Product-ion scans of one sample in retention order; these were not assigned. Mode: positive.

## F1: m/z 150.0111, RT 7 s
150.009 787
132.002 787
105.030 999

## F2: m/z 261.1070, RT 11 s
261.109 999
229.978 63
225.974 67
224.986 48
214.949 125
200.977 60
183.973 60
182.980 82
105.028 41
99.118 46

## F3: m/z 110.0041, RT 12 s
110.004 716
104.999 999
101.021 321
100.019 897
96.981 87
88.983 30
87.988 154
86.986 803
83.007 120
82.008 937

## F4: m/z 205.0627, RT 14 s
205.062 999
203.051 372
194.043 43
170.041 37
163.038 33
146.989 30
138.019 33
128.037 30
112.085 42
85.025 32

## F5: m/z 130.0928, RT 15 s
130.092 999
113.086 34
112.083 824
105.032 11
87.039 10
86.090 14
85.042 36
84.076 91
84.039 344

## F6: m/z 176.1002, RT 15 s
176.101 311
160.076 33
159.073 999
158.087 29
133.093 21
130.094 30
116.066 40
115.080 21
114.049 15
113.065 77

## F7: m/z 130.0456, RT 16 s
130.046 999
128.022 27
113.958 10
113.088 35
112.082 350
97.012 13
85.043 15
85.025 10
84.074 51
84.038 319

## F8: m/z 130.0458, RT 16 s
130.046 999
128.018 28
119.007 13
114.023 13
112.082 260
102.050 17
101.010 13
85.022 19
84.074 16
84.039 300

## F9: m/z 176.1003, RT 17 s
176.100 327
160.080 48
159.074 999
158.094 32
155.025 28
140.028 23
130.092 65
116.066 67
113.066 157
112.069 45

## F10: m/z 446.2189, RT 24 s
313.126 20
274.177 28
228.006 23
215.013 24
165.058 24
149.057 102
133.099 43
132.098 999
86.091 136
85.029 19

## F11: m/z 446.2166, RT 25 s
305.053 24
257.064 28
253.069 30
249.008 27
223.033 35
152.051 25
149.056 139
133.101 80
132.098 999
86.091 148

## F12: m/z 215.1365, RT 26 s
215.136 999
209.009 87
202.055 81
192.042 125
190.967 76
188.084 87
170.039 81
169.013 76
151.035 133
138.085 79

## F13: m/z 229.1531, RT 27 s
229.153 999
211.061 26
210.076 20
186.948 35
184.057 62
167.001 19
165.095 20
149.057 59
142.083 41
140.032 20

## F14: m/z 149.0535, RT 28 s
149.056 999
146.943 49
138.114 47
122.053 49
119.011 95
118.020 55
113.957 61
105.026 112
103.046 47
84.038 140

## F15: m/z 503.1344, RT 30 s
503.136 999
413.079 60
385.044 54
357.780 62
341.082 152
337.112 80
299.143 74
268.092 60
189.123 66
85.024 62

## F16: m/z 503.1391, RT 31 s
503.138 999
501.134 64
387.186 38
341.081 188
307.043 42
298.096 45
285.070 42
280.161 47
215.024 46
177.020 51

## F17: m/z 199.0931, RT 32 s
199.092 999
193.025 98
191.018 140
176.970 83
168.030 86
158.000 95
139.038 98
137.057 89
133.020 83
106.988 86

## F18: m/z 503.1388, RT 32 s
503.133 999
500.140 73
449.114 73
385.048 77
385.014 61
379.968 89
341.084 324
261.107 103
260.051 69
211.106 65

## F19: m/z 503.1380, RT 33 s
503.137 999
342.093 91
341.094 143
326.092 55
325.091 97
312.062 51
287.901 84
259.015 64
258.017 49
213.981 56

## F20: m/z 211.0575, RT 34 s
211.058 485
182.061 181
167.072 247
152.041 171
151.039 209
150.086 152
149.056 999
133.945 181
126.049 638
105.028 619

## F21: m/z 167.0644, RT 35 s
167.066 207
162.003 38
152.037 64
145.015 48
143.991 40
131.046 64
121.080 340
120.076 999
99.038 46
84.953 43

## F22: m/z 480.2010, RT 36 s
387.117 65
338.114 90
337.100 260
283.086 105
246.965 82
172.951 77
167.086 292
166.083 999
150.063 80
120.076 392

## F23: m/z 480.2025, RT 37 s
399.102 81
369.966 59
359.141 57
337.094 114
289.069 61
182.013 55
167.087 224
166.083 999
132.047 68
120.079 125

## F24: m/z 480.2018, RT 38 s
330.130 46
320.967 39
312.926 41
283.011 49
259.105 41
233.074 39
225.087 44
167.085 110
166.085 999
120.075 138

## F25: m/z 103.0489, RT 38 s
103.049 999
102.928 38
102.044 146

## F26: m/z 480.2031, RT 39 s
343.084 41
340.999 39
316.995 36
262.012 40
233.029 36
167.085 161
166.083 999
163.077 43
120.076 152
105.966 40

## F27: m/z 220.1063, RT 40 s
220.103 369
209.037 33
177.120 154
176.115 999
175.105 39
132.093 48
132.080 33
95.058 63
94.062 60
86.091 59

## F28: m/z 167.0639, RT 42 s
167.064 342
150.058 35
149.060 78
131.043 62
125.064 31
125.003 33
121.080 95
120.076 999
107.012 29
84.955 42

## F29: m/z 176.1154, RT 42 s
176.117 999
165.033 129
159.073 93
158.001 136
157.085 229
146.964 103
139.067 103
139.036 100
134.941 80
101.054 90

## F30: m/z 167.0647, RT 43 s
167.065 999
149.051 61
143.987 39
143.026 36
127.034 41
125.986 57
123.078 37
121.081 52
120.076 319
84.953 56

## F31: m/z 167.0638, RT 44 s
167.065 999
164.046 82
158.022 85
154.025 79
150.087 71
143.998 105
123.099 71
121.079 108
120.078 182
84.954 264

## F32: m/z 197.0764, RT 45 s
197.077 999
186.023 61
163.058 64
147.069 86
145.927 59
138.044 59
135.066 66
90.050 49

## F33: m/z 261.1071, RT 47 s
261.109 999
243.140 136
233.057 77
233.036 71
216.115 103
213.133 109
200.988 80
198.112 100
197.126 91
129.062 77

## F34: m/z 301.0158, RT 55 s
301.017 133
271.025 52
254.065 52
223.055 187
222.059 155
221.058 999
204.034 95
186.087 248
174.022 50
140.017 52

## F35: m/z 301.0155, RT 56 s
301.015 132
223.053 157
222.063 176
221.059 999
213.091 65
205.018 65
204.026 65
187.076 86
186.087 464
158.078 82

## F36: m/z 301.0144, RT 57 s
301.015 98
233.042 44
231.069 60
223.056 319
222.057 112
221.059 999
204.045 79
186.089 88
185.078 92
157.062 49

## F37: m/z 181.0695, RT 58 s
181.070 999
169.010 137
160.026 54
139.033 64
138.060 90
135.083 80
95.044 70

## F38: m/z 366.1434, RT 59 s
366.140 999
301.022 190
263.141 190
260.002 251
243.106 183
235.012 204
233.075 360
185.085 197
157.080 544
129.101 211

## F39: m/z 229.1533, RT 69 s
229.151 999
211.092 194
205.117 106
205.007 181
188.070 99
169.045 95
149.058 324
132.099 123
105.030 150
86.089 99

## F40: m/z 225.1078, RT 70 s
225.110 999
206.078 140
184.954 107
176.035 99
171.046 67
168.980 89
167.062 86
156.979 97
136.924 72
93.055 72

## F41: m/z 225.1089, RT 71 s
225.108 999
219.881 61
214.063 67
209.153 107
207.061 50
206.073 86
205.027 59
165.037 55
152.999 84
140.050 46

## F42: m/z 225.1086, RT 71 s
225.108 999
219.008 43
210.057 55
191.046 82
188.046 47
181.032 43
179.979 46
179.071 47
167.067 73
115.083 43

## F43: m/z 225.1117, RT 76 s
219.003 783
209.989 621
188.979 972
184.945 621
164.983 594
164.041 837
147.024 999
129.949 648
107.044 675
84.076 811

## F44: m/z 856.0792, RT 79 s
685.474 112
644.015 284
480.456 112
396.886 126
241.133 99
237.064 89
236.062 228
235.058 999
233.078 331
213.111 89

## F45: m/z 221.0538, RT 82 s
216.965 655
198.958 655
198.926 861
191.995 965
186.090 999
179.015 965
176.062 793
167.103 758
149.011 586
130.992 758

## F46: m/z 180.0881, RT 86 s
180.089 561
173.070 24
172.084 22
171.083 999
168.086 31
162.078 106
159.084 24
143.102 20
125.091 20
97.096 17

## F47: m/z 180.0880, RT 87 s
180.088 836
171.083 999
170.891 51
168.089 62
162.077 84
153.071 99
144.061 75
143.102 152
138.058 55
125.093 53

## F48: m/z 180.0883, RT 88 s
180.088 817
171.786 35
171.083 999
170.907 26
168.081 31
163.085 36
157.047 44
143.101 59
141.018 31
135.057 48

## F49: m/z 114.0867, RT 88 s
114.088 999
108.954 32
97.061 77
95.048 43
90.943 45

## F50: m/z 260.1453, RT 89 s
244.117 166
217.075 177
199.063 197
180.086 999
171.082 951
162.079 134
143.100 274
132.095 300
125.092 204
86.089 110

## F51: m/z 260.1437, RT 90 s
245.108 59
244.118 186
217.081 66
181.088 55
180.088 999
171.082 450
150.053 55
143.106 192
132.093 162
125.094 162

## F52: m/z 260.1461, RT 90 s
243.031 55
199.064 55
189.060 46
181.093 43
180.089 999
178.023 42
173.840 49
171.081 298
143.102 277
132.100 53

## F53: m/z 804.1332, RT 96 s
644.006 159
642.920 62
642.007 64
620.957 66
605.042 56
485.448 47
374.969 49
287.941 56
184.104 120
183.097 999

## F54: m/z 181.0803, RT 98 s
181.079 999
178.053 60
177.965 41
168.053 58
165.088 88
159.962 144
128.051 48
113.958 38
99.943 68
88.948 53

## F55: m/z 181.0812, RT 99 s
181.080 999
171.964 39
171.083 42
169.052 45
165.993 49
159.963 158
158.975 36
141.957 72
139.068 42
113.958 40

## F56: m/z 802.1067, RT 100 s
799.456 80
652.984 71
644.000 149
576.908 51
529.647 55
365.133 88
184.100 88
183.098 999
182.084 145
181.082 450

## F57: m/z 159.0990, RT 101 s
159.096 73
141.087 999
140.081 46
128.947 81
124.996 94
123.079 84
99.074 141
97.061 148
84.070 52
81.065 48

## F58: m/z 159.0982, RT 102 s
159.097 136
156.078 45
141.088 999
129.085 45
128.943 41
125.001 115
116.972 71
113.089 46
106.984 50
97.060 219

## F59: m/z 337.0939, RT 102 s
317.061 118
275.057 99
271.011 126
248.080 111
242.888 99
206.105 118
182.085 202
181.080 999
181.015 149
99.078 95

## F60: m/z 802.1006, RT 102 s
800.214 56
689.906 54
645.016 54
644.011 141
561.521 50
515.009 50
426.919 49
211.082 56
183.098 213
181.081 999

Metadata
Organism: Homo sapiens
Acquired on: maXis
Material: skin
Clinical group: healthy
Title: DrugMetabolism
Tags: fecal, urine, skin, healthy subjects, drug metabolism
